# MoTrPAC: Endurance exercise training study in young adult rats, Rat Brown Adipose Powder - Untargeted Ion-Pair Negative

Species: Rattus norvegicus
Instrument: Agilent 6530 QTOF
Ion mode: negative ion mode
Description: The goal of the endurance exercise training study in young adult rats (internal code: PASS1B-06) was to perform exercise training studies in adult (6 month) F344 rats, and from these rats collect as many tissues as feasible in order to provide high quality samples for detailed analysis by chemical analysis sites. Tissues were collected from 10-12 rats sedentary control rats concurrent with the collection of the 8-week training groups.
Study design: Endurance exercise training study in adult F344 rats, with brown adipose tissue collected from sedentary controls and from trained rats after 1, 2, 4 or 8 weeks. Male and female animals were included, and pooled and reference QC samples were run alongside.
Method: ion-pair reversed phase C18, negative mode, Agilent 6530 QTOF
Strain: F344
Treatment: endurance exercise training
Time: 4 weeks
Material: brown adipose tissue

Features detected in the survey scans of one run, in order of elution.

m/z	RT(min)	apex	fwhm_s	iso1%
687.325	14.98	6.3e3	5	55
1001.564	14.98	6.1e3	6	63
840.189	14.98	3.6e3	6	-
1092.648	14.98	3.1e3	5	-
854.501	14.98	3.0e3	7	-
1030.206	14.98	2.9e3	7	-
583.284	14.98	2.9e3	9	-
528.307	14.98	2.5e3	10	-
1023.548	14.98	2.4e3	4	-
925.166	14.98	2.4e3	7	-
741.244	15.00	9.9e3	5	29
1114.622	15.00	9.2e3	4	-
826.222	15.00	5.5e3	5	-
446.287	15.00	3.7e3	6	-
1074.318	15.00	3.2e3	8	54
455.269	15.00	3.1e3	4	-
977.563	15.00	3.0e3	4	-
911.199	15.00	2.9e3	4	-
655.421	15.02	9.9e3	5	50
543.306	15.02	6.8e3	6	-
1175.598	15.02	5.4e3	4	56
1104.587	15.02	4.6e3	4	74
620.359	15.02	4.4e3	5	-
540.332	15.02	4.2e3	6	52
546.285	15.02	3.8e3	6	-
1067.644	15.02	2.9e3	4	-
970.351	15.02	2.8e3	5	-
1189.567	15.02	2.2e3	4	-
1097.678	15.03	7.8e3	5	59
844.516	15.03	6.8e3	6	-
1080.587	15.03	6.3e3	5	65
646.233	15.03	6.0e3	7	40
386.237	15.03	4.3e3	4	-
1165.566	15.03	3.7e3	5	80
731.211	15.03	3.4e3	6	36
271.227	15.05	6.9e3	5	19
504.309	15.05	5.6e3	6	-
558.290	15.05	4.7e3	9	-
830.500	15.05	4.3e3	6	52
816.486	15.05	3.4e3	5	42
564.333	15.05	2.9e3	5	60
533.288	15.05	2.8e3	5	-
758.423	15.05	2.6e3	5	65
748.301	15.05	2.2e3	6	-
921.231	15.07	1.1e4	7	30
1006.207	15.07	5.7e3	7	40
447.214	15.07	5.7e3	6	-
943.510	15.07	4.1e3	5	53
349.205	15.07	3.9e3	5	-
421.204	15.07	2.8e3	11	-
1050.319	15.08	1.2e4	6	46
496.265	15.08	9.9e3	5	-
433.236	15.08	9.3e3	6	-
509.155	15.08	7.4e3	12	-
496.232	15.08	7.2e3	7	21
251.202	15.08	6.6e3	6	-
1116.637	15.08	5.6e3	4	68
975.497	15.08	4.8e3	4	55
1091.186	15.08	3.7e3	8	40
767.259	15.10	1.1e4	5	43
852.237	15.10	7.0e3	5	36
594.133	15.10	5.9e3	11	-
568.252	15.10	5.5e3	6	-
679.306	15.10	5.1e3	6	39
472.302	15.10	4.7e3	6	-
937.214	15.10	4.5e3	5	28
1107.168	15.10	3.0e3	4	-
608.344	15.10	2.9e3	6	-
1081.248	15.10	2.7e3	7	42
653.230	15.10	2.6e3	4	-
1072.301	15.10	2.5e3	7	44
567.288	15.12	7.7e3	4	-
647.320	15.12	7.5e3	5	-
628.362	15.12	6.5e3	6	42
611.272	15.12	4.5e3	5	38
696.249	15.12	3.5e3	3	-
1022.192	15.12	2.9e3	5	-
571.399	15.12	2.6e3	4	48
464.278	15.12	2.5e3	5	-
648.335	15.12	2.3e3	6	-
834.532	15.13	5.0e3	6	72
1076.650	15.13	4.0e3	6	69
367.231	15.13	3.6e3	14	-
765.468	15.13	3.2e3	6	59
680.363	15.13	2.9e3	5	-
380.228	15.13	2.6e3	4	-
919.509	15.13	2.4e3	6	52
716.314	15.13	2.3e3	5	-
897.230	15.15	1.0e4	6	36
982.207	15.15	6.8e3	6	-
573.422	15.15	6.6e3	5	31
1052.651	15.15	6.3e3	4	45
1067.184	15.15	5.1e3	6	35
1152.162	15.15	4.1e3	5	44
1137.629	15.15	3.7e3	4	50
569.320	15.15	3.5e3	6	-
607.260	15.17	6.8e3	5	-
656.831	15.17	5.3e3	10	-
417.210	15.17	4.0e3	7	38
629.245	15.17	3.1e3	5	-
